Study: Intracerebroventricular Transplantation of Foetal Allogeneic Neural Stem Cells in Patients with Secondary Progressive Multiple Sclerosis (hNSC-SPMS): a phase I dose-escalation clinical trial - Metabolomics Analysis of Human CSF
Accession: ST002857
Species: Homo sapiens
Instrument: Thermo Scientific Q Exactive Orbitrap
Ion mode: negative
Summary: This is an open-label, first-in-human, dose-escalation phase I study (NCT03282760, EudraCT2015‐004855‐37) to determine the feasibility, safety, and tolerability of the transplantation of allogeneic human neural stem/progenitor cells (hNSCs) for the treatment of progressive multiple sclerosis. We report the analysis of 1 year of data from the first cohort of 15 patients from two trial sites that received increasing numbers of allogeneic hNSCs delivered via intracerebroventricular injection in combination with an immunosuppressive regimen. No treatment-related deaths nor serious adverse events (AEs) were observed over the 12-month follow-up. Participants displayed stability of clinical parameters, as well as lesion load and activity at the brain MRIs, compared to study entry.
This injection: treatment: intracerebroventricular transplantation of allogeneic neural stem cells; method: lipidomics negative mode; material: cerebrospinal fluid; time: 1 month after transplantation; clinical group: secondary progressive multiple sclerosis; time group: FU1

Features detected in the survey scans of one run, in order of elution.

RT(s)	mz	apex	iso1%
33	201.940	1.4e4	-
33	806.987	9.0e3	-
33	225.186	8.2e3	-
33	142.086	9.8e3	-
33	151.060	9.6e3	-
33	258.136	9.4e3	-
33	402.924	9.4e3	-
34	226.029	1.2e4	-
34	258.125	9.0e3	-
34	306.183	7.3e3	-
34	293.176	8.1e3	-
34	263.140	7.9e3	-
34	746.139	1.1e4	-
34	276.172	1.0e4	-
35	302.917	7.7e3	-
35	204.940	2.0e4	-
35	200.173	1.0e4	-
35	671.100	9.4e3	-
35	144.102	8.2e3	-
35	466.111	8.1e3	-
36	239.202	7.8e3	-
36	269.013	3.0e4	-
36	382.956	1.1e4	-
36	219.089	9.0e3	-
36	197.154	9.0e3	-
36	192.102	8.9e3	-
36	199.098	8.1e3	-
36	189.066	7.7e3	-
37	149.060	1.0e4	-
37	238.892	8.7e3	-
37	256.130	8.5e3	-
37	281.187	7.9e3	-
37	284.991	8.6e3	-
37	163.050	7.9e3	-
38	207.077	8.4e3	-
38	159.102	7.7e3	-
38	159.893	1.0e5	-
38	263.140	8.9e3	-
38	198.088	8.7e3	-
38	282.146	8.3e3	-
38	151.070	6.7e3	-
38	276.136	9.3e3	-
39	144.056	1.7e4	-
39	194.118	8.4e3	-
39	259.083	8.2e3	-
39	285.136	8.2e3	-
39	170.072	7.9e3	-
39	222.088	9.9e3	-
39	179.985	9.7e3	-
39	142.040	8.1e3	-
39	201.124	7.7e3	-
39	187.133	7.5e3	-
40	203.941	9.7e3	-
40	219.088	9.0e3	-
40	279.146	9.8e3	-
40	199.098	8.7e3	-
40	200.940	7.8e3	-
40	161.893	6.3e4	-
40	258.125	7.9e3	-
41	243.135	8.9e3	-
41	372.066	8.9e3	-
41	294.146	7.9e3	-
41	187.108	9.5e3	-
41	623.001	8.7e3	-
42	268.167	1.0e4	-
42	164.895	6.3e4	-
42	241.119	1.4e4	-
42	130.086	7.1e3	-
42	242.140	1.0e4	-
42	189.124	8.7e3	-
42	382.957	8.5e3	-
42	231.114	6.8e3	-
43	149.071	7.4e4	-
43	168.077	2.0e4	-
43	170.093	1.6e4	-
43	671.100	9.7e3	-
43	173.092	9.6e3	-
43	210.088	8.6e3	-
43	214.189	8.2e3	-
43	232.155	8.1e3	-
43	133.076	8.0e3	-
43	319.178	7.0e3	-
43	180.066	6.8e3	-
43	150.066	9.8e4	-
43	151.050	3.6e4	-
43	166.098	3.5e4	-
43	125.071	2.5e4	-
43	209.093	2.1e4	-
43	169.086	1.1e4	-
43	231.090	8.7e3	-
43	265.167	8.4e3	-
43	158.126	7.6e3	-
44	204.903	3.8e4	-
44	133.040	1.9e4	-
44	126.055	1.3e4	-
44	272.141	9.6e3	-
44	229.144	8.3e3	-
44	168.998	7.2e3	-
44	160.892	1.0e5	-
44	156.894	8.8e4	-
